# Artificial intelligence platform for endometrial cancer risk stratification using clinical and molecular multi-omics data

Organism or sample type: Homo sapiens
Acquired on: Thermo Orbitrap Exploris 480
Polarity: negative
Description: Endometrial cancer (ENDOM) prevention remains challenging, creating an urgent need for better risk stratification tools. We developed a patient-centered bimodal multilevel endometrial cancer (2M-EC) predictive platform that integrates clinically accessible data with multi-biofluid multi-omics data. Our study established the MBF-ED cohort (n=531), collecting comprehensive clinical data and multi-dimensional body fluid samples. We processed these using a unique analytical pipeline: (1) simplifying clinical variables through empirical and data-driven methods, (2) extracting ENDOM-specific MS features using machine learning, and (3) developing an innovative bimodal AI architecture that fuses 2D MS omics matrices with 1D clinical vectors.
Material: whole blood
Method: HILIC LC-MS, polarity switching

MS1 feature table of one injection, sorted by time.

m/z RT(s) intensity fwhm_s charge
551.468 139 2.7e6 26 1
232.028 139 2.6e6 16 -
501.395 139 2.5e6 12 1
315.254 139 2.0e6 12 -
435.348 139 2.0e6 32 -
716.523 139 1.8e6 8 -
401.342 139 1.7e6 26 -
850.489 139 1.3e6 9 1
543.405 139 1.1e6 20 1
469.227 139 1.1e6 22 -
401.306 139 6.5e5 20 -
298.070 139 6.5e5 13 -
606.410 139 5.8e5 20 -
455.374 139 5.4e5 7 -
459.348 139 4.8e5 16 -
577.484 140 8.3e6 18 1
567.463 140 8.0e6 33 -
466.362 140 7.0e6 34 -
547.437 140 5.5e6 19 1
495.406 140 4.7e6 20 -
419.317 140 4.7e6 20 -
421.333 140 4.1e6 11 1
449.364 140 4.0e6 27 1
515.374 140 3.9e6 34 -
523.437 140 3.8e6 34 1
549.452 140 3.4e6 26 1
475.380 140 3.1e6 14 1
569.478 140 2.7e6 14 1
714.508 140 2.2e6 8 1
605.442 140 2.0e6 28 1
407.317 140 1.1e6 19 -
479.373 140 9.5e5 22 -
529.426 140 8.7e5 14 -
441.301 140 6.5e5 17 -
621.509 140 5.8e5 20 -
426.367 140 5.7e5 7 -
125.036 140 5.1e5 24 -
589.447 141 7.3e6 33 1
545.421 141 6.6e6 25 1
607.458 141 2.9e6 33 1
579.499 141 2.5e6 15 1
571.437 141 2.4e6 20 1
566.451 141 2.4e6 33 -
513.416 141 2.1e6 13 1
541.440 141 1.8e6 36 -
587.431 141 1.4e6 20 1
499.380 141 1.1e6 12 -
592.394 141 7.4e5 23 -
497.385 141 6.9e5 11 -
185.022 141 6.5e5 11 -
413.327 141 6.1e5 28 -
400.330 141 5.6e5 5 -
328.185 141 5.2e5 23 -
406.268 141 5.2e5 11 -
164.072 141 5.2e5 9 -
456.341 141 5.0e5 12 -
531.441 141 4.9e5 10 -
424.351 141 4.9e5 11 -
409.332 141 4.8e5 13 -
110.899 141 2.7e6 14 -
471.348 141 1.5e6 20 1
403.358 141 1.5e6 25 -
452.346 141 8.8e5 34 -
196.843 141 7.2e5 12 -
251.078 141 6.4e5 12 -
395.317 141 4.9e5 14 -
443.317 142 7.4e6 19 1
448.352 142 3.5e6 19 -
568.466 142 3.2e6 33 -
438.331 142 2.8e6 33 -
420.320 142 1.6e6 19 -
496.409 142 1.6e6 25 -
605.406 142 1.5e6 18 -
553.483 142 1.1e6 10 -
450.331 142 9.3e5 16 -
375.327 142 7.4e5 8 -
481.310 142 7.0e5 10 -
445.298 142 6.5e5 18 -
397.223 142 6.2e5 30 -
405.337 142 6.1e5 6 -
537.251 142 5.7e5 16 -
550.383 142 5.1e5 23 -
158.939 142 4.9e5 9 -
108.902 143 3.8e6 17 -
597.501 143 3.4e6 29 -
435.134 143 7.2e5 19 -
469.352 143 5.7e5 16 -
477.395 143 5.7e5 14 -
505.390 143 5.0e5 9 -
504.414 144 5.3e5 13 -
155.866 145 8.1e5 10 -
465.286 145 5.4e5 9 -
117.056 145 4.7e6 9 1
281.089 145 1.7e6 11 -
179.997 145 5.5e5 32 -
195.976 146 7.4e5 13 -
96.922 147 2.2e6 19 -
461.362 147 7.6e5 18 -
366.273 149 2.3e6 22 -
319.063 149 8.8e5 13 -
172.991 149 6.1e5 16 -
850.550 149 5.2e5 7 -
218.093 149 5.0e5 5 -
203.083 149 4.8e5 12 -
492.333 149 4.7e5 8 -
317.066 149 2.7e6 10 -
238.049 150 1.4e6 10 -
888.530 150 8.5e5 13 1
383.292 150 6.9e5 7 -
615.461 150 5.0e5 9 -
477.358 151 1.0e6 34 -
621.437 151 5.5e5 10 -
890.540 151 5.3e5 14 -
824.535 151 1.5e6 8 -
321.280 153 6.7e5 24 -
814.545 153 6.4e5 5 -
800.535 153 4.5e6 10 1
427.262 153 3.8e6 24 -
168.034 153 3.0e6 10 -
441.359 153 2.9e6 12 -
393.302 153 2.7e6 20 -
453.359 153 2.7e6 33 -
440.346 153 2.4e6 34 -
512.404 153 2.2e6 36 -
776.561 153 2.2e6 12 1
591.393 153 2.0e6 22 -
774.543 153 1.8e6 12 1
852.568 153 1.5e6 11 1
772.528 153 1.4e6 10 1
516.377 153 1.4e6 35 -
564.435 153 1.3e6 32 -
749.532 153 1.3e6 13 -
429.259 153 1.3e6 10 -
153.869 153 1.2e6 32 -
445.368 153 7.6e5 21 -
423.385 153 6.2e5 11 -
804.591 153 5.0e5 7 -
828.568 154 5.1e6 11 1
866.546 154 4.9e6 10 1
750.543 154 4.9e6 11 1
826.553 154 2.7e6 13 -
818.572 154 2.6e6 5 1
864.531 154 2.2e6 13 1
390.273 154 1.2e6 5 -
872.574 154 1.1e6 12 1
854.579 154 9.8e5 9 -
780.588 154 7.8e5 7 -
495.369 154 6.7e5 23 -
470.393 154 6.6e5 15 -
93.841 154 6.6e5 6 -
598.506 154 6.5e5 26 -
460.315 154 6.0e5 23 -
245.061 154 5.5e5 9 -
902.513 154 5.5e5 8 -
747.516 155 1.1e6 9 -
825.539 155 7.1e5 9 -
898.489 155 1.1e6 13 -
914.463 155 5.7e5 10 1
428.265 156 1.0e6 24 -
254.623 156 5.6e5 11 -
165.067 156 5.4e5 31 -
89.970 156 5.4e5 15 -
230.062 156 5.1e5 6 -
871.567 157 2.0e6 11 -
827.556 157 1.3e6 13 -
442.362 157 8.1e5 10 -
93.841 157 8.1e5 5 -
227.044 157 5.7e5 24 -
778.575 157 4.0e6 11 1
748.528 157 3.1e6 13 -
746.513 157 2.2e6 9 -
303.233 157 2.2e6 12 -
421.369 157 1.5e6 20 -
831.570 157 1.1e6 7 1
488.347 157 1.0e6 16 -
403.285 157 9.5e5 33 -
394.304 157 8.4e5 16 -
916.466 157 7.7e5 4 -
899.493 157 7.1e5 7 -
378.273 157 6.9e5 3 -
427.359 157 5.6e5 12 -
577.411 157 5.5e5 13 -
406.268 157 5.3e5 5 -
203.083 157 4.9e5 5 -
788.524 158 1.6e6 7 1
87.839 158 1.6e6 9 -
347.296 158 1.3e6 15 -
434.336 158 1.3e6 19 -
900.492 158 1.2e6 13 1
93.615 158 7.4e5 10 -
238.077 158 6.8e5 30 -
752.559 159 3.1e6 13 1
93.393 159 2.4e6 9 -
805.555 159 8.3e5 9 -
400.330 159 7.1e5 9 -
521.349 159 6.7e5 18 -
404.136 159 6.3e5 11 -
240.028 159 5.6e5 5 -
540.435 159 6.4e6 36 -
722.513 159 2.0e6 11 1
